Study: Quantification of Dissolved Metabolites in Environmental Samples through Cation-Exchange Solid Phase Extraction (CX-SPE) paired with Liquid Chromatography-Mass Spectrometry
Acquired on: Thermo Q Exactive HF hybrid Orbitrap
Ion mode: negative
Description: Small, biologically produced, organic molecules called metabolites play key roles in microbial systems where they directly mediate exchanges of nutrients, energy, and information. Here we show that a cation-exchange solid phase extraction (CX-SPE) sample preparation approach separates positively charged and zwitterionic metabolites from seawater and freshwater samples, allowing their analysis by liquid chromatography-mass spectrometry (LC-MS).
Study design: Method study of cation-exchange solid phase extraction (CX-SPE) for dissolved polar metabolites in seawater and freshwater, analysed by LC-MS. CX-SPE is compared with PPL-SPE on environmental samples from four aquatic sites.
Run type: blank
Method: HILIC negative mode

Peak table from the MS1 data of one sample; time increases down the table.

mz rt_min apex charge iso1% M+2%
95.984 8.75 4.7e4 - - -
310.903 8.78 8.5e4 - - -
148.113 8.78 5.9e4 - - -
164.065 8.78 4.9e4 - - -
177.041 8.78 3.9e4 - - -
346.872 8.79 1.8e5 - - -
268.902 8.79 1.2e5 - - -
366.887 8.79 5.7e4 - - -
264.006 8.79 3.6e4 - - -
364.890 8.81 1.3e5 - - -
61.004 8.81 5.6e4 - - -
290.906 8.81 5.4e4 - - -
270.899 8.83 4.3e4 - - -
74.993 8.83 3.8e4 - - -
94.992 8.84 7.8e4 - - -
76.987 8.84 5.0e4 - - -
215.068 8.84 4.0e4 - - -
122.035 8.86 2.7e5 - - -
61.017 8.86 2.2e5 - - -
179.057 8.86 1.6e5 - - -
135.067 8.86 1.3e5 - - -
200.094 8.86 1.2e5 - - -
162.078 8.86 1.2e5 - - -
167.053 8.86 1.0e5 - - -
226.010 8.86 8.5e4 - - -
227.057 8.86 7.7e4 - - -
178.073 8.86 5.7e4 - - -
205.073 8.86 5.6e4 - - -
126.030 8.86 4.8e4 - - -
97.977 8.86 4.4e4 - - -
166.014 8.87 4.0e4 - - -
121.029 8.89 1.9e5 - - -
348.870 8.89 1.4e5 - - -
94.963 8.89 4.4e4 - - -
61.011 8.91 3.5e4 - - -
217.108 8.92 7.8e4 - - -
229.108 8.92 3.6e4 - - -
94.997 8.92 3.6e4 - - -
112.998 8.95 9.6e4 - - -
138.019 8.95 8.0e4 - - -
227.048 8.95 4.9e4 - - -
238.128 8.95 4.2e4 - - -
134.046 8.95 4.1e4 - - -
61.005 8.95 4.0e4 - - -
92.049 8.97 1.0e5 - - -
199.097 8.97 7.2e4 - - -
82.960 8.97 4.0e4 - - -
61.036 8.98 5.2e4 - - -
157.086 8.98 3.6e4 - - -
61.116 9.00 1.2e5 - - -
173.828 9.00 1.1e5 - - -
265.093 9.00 8.1e4 - - -
88.039 9.00 3.8e4 - - -
111.008 9.00 3.8e4 - - -
76.958 9.02 9.3e4 - - -
166.022 9.03 3.7e4 - - -
74.961 9.05 2.2e5 - - -
61.116 9.05 1.5e5 - - -
211.074 9.05 5.7e4 - - -
199.062 9.05 5.0e4 - - -
255.100 9.05 4.9e4 - - -
159.031 9.05 4.8e4 - - -
227.052 9.05 4.7e4 - - -
182.047 9.05 4.0e4 - - -
90.009 9.06 2.0e5 - - -
135.067 9.06 1.8e5 - - -
179.057 9.06 1.5e5 - - -
111.019 9.06 1.5e5 - - -
202.073 9.06 1.5e5 - - -
108.039 9.06 8.8e4 - - -
232.084 9.06 5.2e4 - - -
149.083 9.06 4.8e4 - - -
201.089 9.06 4.8e4 - - -
141.030 9.06 4.7e4 - - -
101.035 9.06 4.7e4 - - -
118.951 9.06 3.8e4 - - -
139.062 9.06 3.7e4 - - -
135.019 9.06 3.6e4 - - -
93.019 9.06 3.5e4 - - -
61.017 9.08 9.4e4 - - -
164.035 9.08 4.1e4 - - -
182.930 9.08 3.9e4 - - -
227.070 9.08 3.5e4 - - -
135.894 9.09 8.4e4 - - -
123.067 9.09 7.7e4 - - -
170.082 9.09 4.3e4 - - -
417.180 9.11 9.9e4 1 25 -
76.003 9.11 8.0e4 - - -
329.125 9.11 5.7e4 - - -
398.046 9.11 4.3e4 - - -
438.111 9.11 4.0e4 - - -
122.071 9.11 3.9e4 - - -
335.903 9.11 3.5e4 - - -
127.076 9.12 1.5e5 - - -
170.101 9.12 3.7e4 - - -
157.908 9.14 1.0e5 - - -
119.034 9.14 4.8e4 - - -
136.891 9.15 1.6e5 - - -
102.055 9.15 8.6e4 - - -
105.018 9.15 4.9e4 - - -
